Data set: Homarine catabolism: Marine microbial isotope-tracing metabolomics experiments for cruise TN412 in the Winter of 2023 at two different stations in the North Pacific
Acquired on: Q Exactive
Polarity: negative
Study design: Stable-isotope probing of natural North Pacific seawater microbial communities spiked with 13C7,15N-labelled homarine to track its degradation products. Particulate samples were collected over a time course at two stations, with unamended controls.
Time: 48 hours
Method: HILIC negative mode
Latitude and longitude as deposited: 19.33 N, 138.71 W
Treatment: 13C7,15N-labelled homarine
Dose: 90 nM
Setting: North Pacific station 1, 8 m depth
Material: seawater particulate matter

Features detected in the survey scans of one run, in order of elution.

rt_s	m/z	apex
1006	118.926	4.6e4
1006	224.907	2.4e4
1006	214.934	2.3e4
1007	61.001	2.8e5
1007	143.071	2.2e4
1009	98.966	4.2e4
1010	141.001	8.4e4
1010	134.894	7.0e4
1010	102.055	4.5e4
1010	212.876	3.0e4
1011	138.937	4.5e4
1012	118.008	2.4e4
1012	165.040	2.2e4
1013	61.009	3.0e4
1014	274.916	4.7e4
1014	152.983	3.0e4
1015	75.993	1.2e5
1015	61.036	6.4e4
1015	196.928	2.4e4
1015	156.939	4.3e4
1015	296.870	2.7e4
1016	61.017	1.4e5
1016	292.914	3.4e4
1016	166.957	2.7e4
1017	132.983	2.2e5
1018	61.005	4.7e4
1018	141.965	4.2e4
1018	78.918	3.6e4
1019	61.001	2.2e5
1019	107.035	8.4e4
1019	234.923	6.8e4
1019	135.970	2.4e4
1020	145.051	2.9e4
1020	211.278	2.8e4
1022	61.027	7.1e4
1023	194.906	1.3e5
1023	61.003	6.4e4
1023	98.966	3.9e4
1023	177.933	3.5e4
1023	74.990	2.1e4
1024	96.976	3.5e4
1024	188.939	3.2e4
1025	184.938	3.2e4
1026	117.928	1.5e5
1026	114.019	2.6e4
1027	252.921	3.8e4
1027	256.236	2.9e4
1029	136.942	3.4e4
1030	142.962	4.3e4
1030	282.897	2.9e4
1030	156.908	2.3e4
1031	276.880	2.4e4
1032	212.876	3.8e4
1033	283.629	3.7e4
1033	199.170	3.3e4
1034	83.024	2.5e5
1034	109.040	2.0e5
1034	68.013	1.2e5
1034	92.024	8.6e4
1034	86.024	6.9e4
1034	61.004	5.1e4
1034	134.035	4.6e4
1034	81.045	4.6e4
1034	191.975	3.2e4
1034	112.985	3.1e4
1034	93.008	3.0e4
1034	87.019	2.6e4
1034	123.917	2.4e4
1035	61.036	6.5e4
1035	141.001	1.0e5
1035	212.131	4.3e4
1035	110.939	3.3e4
1037	114.933	7.3e4
1037	150.959	2.1e4
1038	214.080	1.4e5
1038	78.918	2.6e4
1040	112.998	3.8e4
1040	143.915	2.5e4
1041	214.082	1.5e5
1041	61.027	6.3e4
1041	172.970	3.7e4
1041	304.921	2.6e4
1042	94.992	2.6e5
1042	115.075	2.6e5
1042	134.960	3.6e4
1042	292.914	2.3e4
1043	107.035	2.3e5
1043	91.029	1.7e5
1043	132.056	1.6e5
1043	148.051	8.5e4
1043	163.062	6.0e4
1043	214.934	5.2e4
1043	90.009	5.1e4
1043	82.029	3.7e4
1043	188.939	2.5e4
1045	157.086	2.5e4
1046	337.906	4.6e4
1046	107.049	3.6e4
1046	154.959	3.0e4
1048	61.018	6.9e4
